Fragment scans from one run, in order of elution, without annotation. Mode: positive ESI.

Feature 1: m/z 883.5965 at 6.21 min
strong (>30%): 883.596
weak (<5%): 184.073 227.126 353.238 455.231 509.314 880.520 880.564 881.556 881.604

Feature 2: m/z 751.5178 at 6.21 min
strong (>30%): 751.517
weak (<5%): 125.102 159.117 191.103 227.128 245.142 389.218 441.260 562.358 749.448

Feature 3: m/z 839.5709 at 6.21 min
strong (>30%): 839.571
weak (<5%): 191.110 227.125 305.154 327.285 511.333 515.282 651.361 837.446 837.519

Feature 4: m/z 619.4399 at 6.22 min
strong (>30%): 619.439
weak (<5%): 135.111 135.882 169.100 200.146 379.208 382.734 603.419 617.367 617.415

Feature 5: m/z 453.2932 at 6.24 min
strong (>30%): 453.293
medium (5-30%): 451.301
weak (<5%): 169.841 175.154 322.188 348.949 394.020 395.332 451.337 451.367

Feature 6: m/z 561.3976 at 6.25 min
strong (>30%): 561.397
weak (<5%): 193.120 277.143 321.240 405.261 449.296 541.359 545.352 547.362 559.329

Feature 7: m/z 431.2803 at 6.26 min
strong (>30%): 431.280
medium (5-30%): 157.105 185.151 203.182 393.350 429.267 429.315
weak (<5%): 174.097 230.009 285.178

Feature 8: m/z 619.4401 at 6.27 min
strong (>30%): 619.440
weak (<5%): 129.060 157.100 261.114 395.218 501.350 616.393 616.918 617.375 617.412

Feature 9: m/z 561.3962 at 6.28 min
strong (>30%): 561.400
medium (5-30%): 95.088 145.097 164.134 245.144 321.238 330.233 547.362 559.335 559.343

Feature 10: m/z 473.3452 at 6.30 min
strong (>30%): 473.345
weak (<5%): 119.088 145.098 151.077 163.117 185.099 195.181 333.208 364.243 471.307

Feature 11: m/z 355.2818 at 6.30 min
strong (>30%): 355.283
medium (5-30%): 88.999 91.052 117.074 119.088 155.098 161.129 171.155 177.973 241.111

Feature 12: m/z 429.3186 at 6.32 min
strong (>30%): 429.319
weak (<5%): 108.087 155.064 157.989 193.166 209.140 245.235 255.120 306.340 317.104

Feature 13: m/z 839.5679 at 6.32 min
strong (>30%): 839.569
weak (<5%): 171.104 175.114 184.070 193.169 245.139 368.147 579.373 781.456 837.543

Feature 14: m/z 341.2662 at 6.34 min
strong (>30%): 341.268
medium (5-30%): 108.037 163.028 166.073 230.126 238.180 273.115 285.221 321.941 324.190

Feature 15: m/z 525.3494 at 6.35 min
strong (>30%): 523.356 525.351
medium (5-30%): 107.087 149.129 184.074 209.117 227.128 507.372 508.372 509.351

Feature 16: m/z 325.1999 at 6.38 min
strong (>30%): 325.199
medium (5-30%): 91.057 119.100 130.076 142.073 143.089 147.082 233.140 241.111 269.132

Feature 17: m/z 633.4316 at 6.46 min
strong (>30%): 633.433
medium (5-30%): 107.084 211.073 215.138 317.171 319.186 335.179 361.199 363.158 631.410

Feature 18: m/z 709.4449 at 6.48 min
strong (>30%): 707.489
medium (5-30%): 171.100 227.124 521.356 709.446
weak (<5%): 165.095 211.093 293.182 355.281 365.139

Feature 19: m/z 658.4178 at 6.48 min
strong (>30%): 658.417
medium (5-30%): 171.101 227.128 245.143 293.203 365.151 387.244 623.454 655.405 656.383

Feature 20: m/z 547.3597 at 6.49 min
strong (>30%): 545.351 547.362
medium (5-30%): 143.084 145.022 185.131 277.172 278.186 361.239 529.353 544.361

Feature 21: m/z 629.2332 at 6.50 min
strong (>30%): 261.114 317.177 409.129 507.199 627.407 629.237
medium (5-30%): 159.117 191.109 193.121 627.439

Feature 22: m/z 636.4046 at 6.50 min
strong (>30%): 633.431 636.407
medium (5-30%): 311.244 317.172 318.173 409.307 633.322 634.328 634.374 634.432

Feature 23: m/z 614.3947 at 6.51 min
strong (>30%): 614.391
medium (5-30%): 165.086 295.192 377.234 611.399
weak (<5%): 259.167 335.173 440.324 611.383 612.411

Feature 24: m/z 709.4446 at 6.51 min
strong (>30%): 528.426 706.435 707.492 709.455
medium (5-30%): 154.082 184.067 209.120 211.095 365.133 366.144

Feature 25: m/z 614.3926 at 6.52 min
strong (>30%): 614.392
medium (5-30%): 156.889 219.147 255.176 388.243 437.384 443.347 611.358 611.392 612.398

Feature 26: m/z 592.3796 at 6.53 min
strong (>30%): 592.379
medium (5-30%): 551.337 552.340 589.388 590.391
weak (<5%): 105.066 205.080 339.263 435.319 553.350

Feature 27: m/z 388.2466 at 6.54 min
strong (>30%): 148.112 276.123 388.246
medium (5-30%): 118.066 120.077 123.119 149.116 176.110 194.121 330.226

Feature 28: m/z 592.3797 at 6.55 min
strong (>30%): 592.381
medium (5-30%): 223.151 227.129 311.253 312.254 395.277 551.332 552.337 589.376 590.381

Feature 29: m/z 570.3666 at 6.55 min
strong (>30%): 570.367
medium (5-30%): 388.245
weak (<5%): 249.112 329.219 335.035 411.362 567.316 567.360 568.320 568.354

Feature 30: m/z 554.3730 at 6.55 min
strong (>30%): 554.373
medium (5-30%): 551.348 552.350
weak (<5%): 227.137 293.264 302.204 317.205 378.777 407.761 535.379

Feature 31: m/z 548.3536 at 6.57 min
strong (>30%): 548.354
medium (5-30%): 545.342 546.351
weak (<5%): 125.099 191.108 245.137 263.135 431.296 488.293 535.345

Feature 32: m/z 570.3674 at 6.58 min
strong (>30%): 570.366
medium (5-30%): 261.141 261.181 317.182 393.318 567.327 567.380 568.335 568.385
weak (<5%): 193.084

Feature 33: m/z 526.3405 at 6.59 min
strong (>30%): 526.338
weak (<5%): 166.089 191.180 223.133 247.160 249.167 271.222 337.263 491.376 494.236

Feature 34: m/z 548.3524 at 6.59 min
strong (>30%): 548.353
medium (5-30%): 545.344 546.353
weak (<5%): 261.109 267.115 349.235 501.356 529.348 541.764 545.412

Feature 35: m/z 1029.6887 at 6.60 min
strong (>30%): 1029.688
medium (5-30%): 126.936 181.120 227.149 367.211 409.199 485.272 490.305 705.423 789.473

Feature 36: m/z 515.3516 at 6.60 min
strong (>30%): 513.349 515.354
medium (5-30%): 89.068 125.094 144.079 171.100 413.296 473.794 497.362 505.538

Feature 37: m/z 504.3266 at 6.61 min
strong (>30%): 504.327
medium (5-30%): 501.377
weak (<5%): 233.114 285.235 293.206 308.229 463.313 497.895 501.323 502.318

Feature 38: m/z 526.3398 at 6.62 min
strong (>30%): 526.340
medium (5-30%): 137.097 191.185 192.182 217.138 387.257
weak (<5%): 235.131 311.204 412.169 524.378

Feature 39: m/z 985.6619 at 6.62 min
strong (>30%): 985.665
medium (5-30%): 369.228
weak (<5%): 243.836 279.192 291.143 293.172 392.187 513.368 983.474 983.635

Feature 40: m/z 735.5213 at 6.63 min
strong (>30%): 733.474 735.518
medium (5-30%): 109.100 184.073 211.089 310.226 522.303 548.370 731.461 732.451

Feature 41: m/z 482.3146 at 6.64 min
strong (>30%): 482.314
weak (<5%): 121.100 189.168 207.107 255.212 269.223 394.222 454.966 467.357 479.312

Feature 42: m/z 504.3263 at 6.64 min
strong (>30%): 504.328
medium (5-30%): 293.208 502.318
weak (<5%): 152.075 233.113 269.888 273.185 321.234 469.364 501.359

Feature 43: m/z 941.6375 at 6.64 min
strong (>30%): 941.640
weak (<5%): 181.120 440.242 487.334 615.426 798.455 937.567 938.617 939.476 939.561

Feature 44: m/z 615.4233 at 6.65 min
strong (>30%): 613.412 615.424
medium (5-30%): 121.064 133.104 147.050 186.145 249.187 335.155 338.107 501.300

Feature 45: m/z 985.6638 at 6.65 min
strong (>30%): 985.664
medium (5-30%): 255.139 269.157 353.257 415.298 427.207 501.275 737.421 982.592 983.586

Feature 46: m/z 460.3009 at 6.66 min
strong (>30%): 460.301
weak (<5%): 102.071 103.073 119.089 245.023 245.955 381.253 411.295 423.243 457.282

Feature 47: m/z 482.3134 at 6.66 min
strong (>30%): 482.314
medium (5-30%): 363.245 479.338
weak (<5%): 149.128 211.129 219.176 221.141 276.127 309.124 425.311

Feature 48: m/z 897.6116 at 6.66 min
strong (>30%): 897.613
weak (<5%): 95.082 107.087 307.262 561.868 654.354 893.563 894.542 895.520 895.558

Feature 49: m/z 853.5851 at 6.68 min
strong (>30%): 853.583
weak (<5%): 111.080 149.095 184.073 189.111 193.093 197.094 807.982 809.540 851.570

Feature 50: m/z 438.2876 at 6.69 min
strong (>30%): 438.288
weak (<5%): 128.070 144.078 149.135 258.101 281.706 354.292 390.251 393.893 410.224

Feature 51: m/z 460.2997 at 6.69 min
strong (>30%): 460.300
medium (5-30%): 154.092 285.240 285.278
weak (<5%): 147.086 189.086 388.838 410.136 454.748 457.354

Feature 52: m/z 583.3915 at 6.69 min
strong (>30%): 583.391
medium (5-30%): 539.344 581.356
weak (<5%): 78.899 95.049 211.091 230.177 351.714 425.240 567.397

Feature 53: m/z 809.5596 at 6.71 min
strong (>30%): 809.559
weak (<5%): 184.074 185.082 267.150 293.219 403.207 493.339 805.512 806.528 807.525

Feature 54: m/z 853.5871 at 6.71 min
strong (>30%): 853.583
medium (5-30%): 497.356 851.548
weak (<5%): 125.103 181.154 184.072 398.219 693.333 849.539 850.590

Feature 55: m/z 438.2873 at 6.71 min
strong (>30%): 438.288
medium (5-30%): 109.100 111.099 133.087 155.098 200.154 201.154 261.177 327.190 436.312

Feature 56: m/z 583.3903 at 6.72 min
strong (>30%): 583.392
medium (5-30%): 211.097 581.333 581.367
weak (<5%): 169.199 225.114 311.295 445.272 521.340 580.381

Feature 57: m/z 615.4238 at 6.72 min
strong (>30%): 615.419
medium (5-30%): 119.094 315.154 317.162 393.326 583.392 583.875 613.367 613.409 613.449

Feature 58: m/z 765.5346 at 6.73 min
strong (>30%): 765.534
weak (<5%): 191.102 227.128 349.191 762.545 763.468 763.503

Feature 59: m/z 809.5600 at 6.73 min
strong (>30%): 809.559
medium (5-30%): 184.071
weak (<5%): 124.997 125.098 177.088 323.155 437.259 468.283 806.535 807.539

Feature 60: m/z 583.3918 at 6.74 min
strong (>30%): 583.392
medium (5-30%): 581.365
weak (<5%): 111.118 211.118 223.160 262.247 268.159 392.262 566.374 580.394

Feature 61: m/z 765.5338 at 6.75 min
strong (>30%): 765.532
weak (<5%): 119.081 171.106 177.128 179.107 227.129 283.021 352.226 509.256 763.453

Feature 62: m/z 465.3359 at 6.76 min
strong (>30%): 465.335
medium (5-30%): 97.070 109.100 119.083 145.104 146.988 155.081 209.071 337.211 397.208

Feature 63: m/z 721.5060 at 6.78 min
strong (>30%): 721.505
weak (<5%): 166.093 193.119 249.112 465.331 525.292 688.915 691.396 719.443 719.457

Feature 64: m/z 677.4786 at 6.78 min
strong (>30%): 677.481
weak (<5%): 165.090 185.126 209.118 335.183 363.213 365.133 377.188 591.336 675.428

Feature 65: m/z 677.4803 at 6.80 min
strong (>30%): 677.479
weak (<5%): 147.119 349.271 350.278 614.405 675.442 675.845

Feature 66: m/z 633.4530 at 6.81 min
strong (>30%): 633.454
weak (<5%): 109.100 149.095 319.194 333.170 335.174 335.199 414.983 631.416 631.768

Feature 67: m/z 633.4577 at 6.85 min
strong (>30%): 633.453
medium (5-30%): 333.170 631.418
weak (<5%): 135.086 147.117 197.131 315.154 334.175 353.270 419.431

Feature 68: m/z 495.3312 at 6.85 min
strong (>30%): 495.326
medium (5-30%): 225.083 230.033 267.118 315.173 335.774 411.068 457.330 493.302 493.340

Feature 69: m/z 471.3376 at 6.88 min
strong (>30%): 93.063 105.077 121.114 147.126 161.135 171.105 179.081 189.161 204.147 469.308

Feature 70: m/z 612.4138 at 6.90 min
strong (>30%): 612.412
medium (5-30%): 203.054 317.170 610.397
weak (<5%): 171.104 227.089 393.310 609.377 609.400 610.383

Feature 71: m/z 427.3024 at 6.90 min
strong (>30%): 425.288
weak (<5%): 93.070 155.091 157.102 159.114

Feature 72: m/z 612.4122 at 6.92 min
strong (>30%): 612.414
medium (5-30%): 203.051 317.174
weak (<5%): 193.122 211.106 275.173 367.133 609.413 610.393 610.433

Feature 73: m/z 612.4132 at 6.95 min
strong (>30%): 612.416
medium (5-30%): 123.118 317.174 321.239 423.351 609.390 610.407
weak (<5%): 165.095 210.884 597.408

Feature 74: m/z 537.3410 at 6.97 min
strong (>30%): 97.958 104.059 193.164 194.094 225.076 227.045 264.266 279.189 535.376 535.406

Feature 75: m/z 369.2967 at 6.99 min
strong (>30%): 369.297
medium (5-30%): 146.100 167.005 188.150 213.169 231.002 290.136 305.050 309.197 349.191

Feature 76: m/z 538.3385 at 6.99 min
strong (>30%): 538.338
medium (5-30%): 99.083 211.095 285.232 399.316 493.358 535.323 535.381 536.342 536.391

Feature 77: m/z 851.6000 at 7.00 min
strong (>30%): 851.606
medium (5-30%): 149.093 848.527 849.526
weak (<5%): 228.155 240.087 267.131 389.254 522.312 849.458

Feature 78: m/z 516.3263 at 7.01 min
strong (>30%): 232.106 516.327
medium (5-30%): 53.917 281.199 327.355 335.208 347.280 513.341 513.349 514.349

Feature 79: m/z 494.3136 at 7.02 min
strong (>30%): 494.313
medium (5-30%): 111.118 122.101 258.194 296.292 335.225 410.471 491.325 492.333 492.372

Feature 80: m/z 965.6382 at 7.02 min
strong (>30%): 965.635
medium (5-30%): 126.086 145.065 184.070 213.139 312.735 363.204 397.767 579.357 963.658

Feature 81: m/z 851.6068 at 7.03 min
strong (>30%): 851.602
medium (5-30%): 119.087 153.094 227.135 372.172 419.281 491.270 849.545
weak (<5%): 661.419 849.473

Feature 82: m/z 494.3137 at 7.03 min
strong (>30%): 494.311
medium (5-30%): 109.071 112.120 135.083 183.062 314.272 335.253 337.277 360.273 492.342

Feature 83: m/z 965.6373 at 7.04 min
strong (>30%): 965.634
medium (5-30%): 207.094 313.242 325.965 359.209 495.323 921.557 961.620 962.633 963.553

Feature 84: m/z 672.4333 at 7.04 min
strong (>30%): 672.439
medium (5-30%): 145.106 269.121 314.285 425.334 497.354 601.360 616.384 651.412 669.434

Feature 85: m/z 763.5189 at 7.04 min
strong (>30%): 763.518
medium (5-30%): 93.074 105.905 222.122 241.188 335.180 525.844 745.537 759.484 761.499

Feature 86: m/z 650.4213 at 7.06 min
strong (>30%): 650.421
medium (5-30%): 267.155 306.177 314.281 631.445 647.347 647.431 647.446 648.420 648.466

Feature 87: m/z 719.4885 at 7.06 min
strong (>30%): 719.490
medium (5-30%): 149.094 193.089 227.136 303.153 419.231 491.327 716.467 717.455 717.557

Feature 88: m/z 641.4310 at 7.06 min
strong (>30%): 641.431
medium (5-30%): 187.113 373.240 639.419
weak (<5%): 149.135 171.105 401.217 453.324 623.451 638.403

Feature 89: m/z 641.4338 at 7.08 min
strong (>30%): 641.434
medium (5-30%): 638.390 639.417 639.463
weak (<5%): 401.207 513.330 606.390 607.382 638.456 639.358

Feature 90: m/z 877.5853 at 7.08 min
strong (>30%): 877.584
medium (5-30%): 161.133 874.591 875.559
weak (<5%): 171.098 329.200 447.294 479.329 873.565 874.554

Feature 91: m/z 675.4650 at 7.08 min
strong (>30%): 675.465
medium (5-30%): 137.137 187.148 320.189 365.132 373.201 419.226 641.926 672.426 673.442

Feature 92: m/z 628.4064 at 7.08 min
strong (>30%): 628.405
medium (5-30%): 175.141 186.120 285.244 331.150 389.254 439.344 563.385 625.403 626.400

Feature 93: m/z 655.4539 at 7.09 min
strong (>30%): 655.457
medium (5-30%): 131.087 137.095 198.019 212.067 215.142 283.260 465.341 493.402 653.438

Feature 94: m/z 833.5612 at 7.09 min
strong (>30%): 833.558
weak (<5%): 167.103 211.095 313.281 407.201 493.337 520.256 551.305 830.539 831.522

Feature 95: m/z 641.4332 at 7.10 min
strong (>30%): 641.434
medium (5-30%): 606.391 639.431
weak (<5%): 109.100 137.130 193.122 195.097 197.077 345.204 347.235

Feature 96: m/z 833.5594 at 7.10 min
strong (>30%): 833.558
medium (5-30%): 573.478 831.528
weak (<5%): 121.101 184.072 190.127 207.131 389.180 444.357 482.377

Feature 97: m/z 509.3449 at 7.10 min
strong (>30%): 509.347
medium (5-30%): 109.098 124.959 197.078 241.111 313.278 495.343 506.344 507.327 507.356

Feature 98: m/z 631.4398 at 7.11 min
strong (>30%): 631.438
medium (5-30%): 333.168 389.257 447.290 448.290 561.384 628.421 628.893 628.929 629.404

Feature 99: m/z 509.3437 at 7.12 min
strong (>30%): 509.345
medium (5-30%): 105.070 108.085 187.164 195.064 197.078 313.268 435.327 467.347 507.327

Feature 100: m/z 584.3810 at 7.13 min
strong (>30%): 584.379
medium (5-30%): 293.166 581.417
weak (<5%): 213.145 226.149 289.205 298.143 365.143 421.258 547.465

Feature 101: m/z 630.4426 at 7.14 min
strong (>30%): 171.099 233.171 359.216 383.216 423.344 435.341 505.340 589.345 611.409 627.385

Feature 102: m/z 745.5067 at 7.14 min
strong (>30%): 745.508
medium (5-30%): 445.250 509.354
weak (<5%): 109.101 403.260 447.257 589.356 742.465 743.475 743.605

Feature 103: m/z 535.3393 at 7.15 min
strong (>30%): 535.340
medium (5-30%): 196.124 235.146 245.070 316.145 375.294 401.955 475.317 532.384 533.362

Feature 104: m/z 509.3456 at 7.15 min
strong (>30%): 509.343
medium (5-30%): 157.104 197.077 203.142 203.178 207.167 211.147 313.275 459.273 507.346

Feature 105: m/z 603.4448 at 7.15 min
strong (>30%): 292.159 603.443
medium (5-30%): 150.129 171.119 246.148 261.104 274.141 430.213 601.354 601.402

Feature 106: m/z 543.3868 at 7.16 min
strong (>30%): 543.386
medium (5-30%): 118.156 133.108 171.114 213.102 334.242 540.351 540.853 541.358 541.858

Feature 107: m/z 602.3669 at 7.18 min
strong (>30%): 133.066 228.137 246.151 274.144 292.154 542.342 599.392 602.367
medium (5-30%): 229.136 256.136

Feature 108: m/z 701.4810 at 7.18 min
strong (>30%): 701.474
medium (5-30%): 339.256 401.229 403.241 430.276 511.301 698.450 699.428 699.464 699.512

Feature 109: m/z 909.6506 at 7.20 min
strong (>30%): 909.649
medium (5-30%): 411.306 906.573
weak (<5%): 481.356 601.405 603.378 649.424 905.558 906.662 907.587

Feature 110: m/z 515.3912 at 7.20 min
strong (>30%): 515.389
medium (5-30%): 160.081 202.126 239.234 248.128 257.249 266.135 344.187 456.307 513.351

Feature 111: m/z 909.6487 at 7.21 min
strong (>30%): 909.648
weak (<5%): 321.197 365.113 509.353 510.344 515.373 522.367 828.483 905.552 906.628

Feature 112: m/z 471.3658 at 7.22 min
strong (>30%): 471.366
medium (5-30%): 105.069 120.081 165.078 201.149 230.123 273.257 290.011 325.251 365.296

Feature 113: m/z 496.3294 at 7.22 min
strong (>30%): 496.328
medium (5-30%): 107.081 243.130 285.192 303.299 313.273 458.329 481.352 493.343 494.347

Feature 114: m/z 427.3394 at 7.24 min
strong (>30%): 427.337
medium (5-30%): 115.049 119.090 139.854 147.120 161.132 217.199 277.202 318.178 425.289

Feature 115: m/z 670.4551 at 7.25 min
strong (>30%): 670.455
medium (5-30%): 171.096 483.376 667.428 667.451 668.458
weak (<5%): 165.086 379.209 401.231 668.412

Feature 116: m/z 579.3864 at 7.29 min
strong (>30%): 577.408 579.388
medium (5-30%): 126.039 151.076 267.116 283.261 313.273 323.160 327.273 576.410

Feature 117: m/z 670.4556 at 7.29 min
strong (>30%): 670.456
medium (5-30%): 667.440 667.497
weak (<5%): 175.114 315.202 401.234 481.363 667.935 668.443 668.506

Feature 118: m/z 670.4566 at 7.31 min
strong (>30%): 670.456
medium (5-30%): 667.445 668.445
weak (<5%): 189.111 240.988 311.271 397.213 416.234 471.304 483.379

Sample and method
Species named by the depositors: Homo sapiens
Acquired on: maXis
Preparation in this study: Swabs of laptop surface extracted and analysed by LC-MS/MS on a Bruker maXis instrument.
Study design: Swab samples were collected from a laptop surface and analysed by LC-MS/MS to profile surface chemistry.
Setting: laptop surface
Material: laptop surface swab
Study: laptop v3
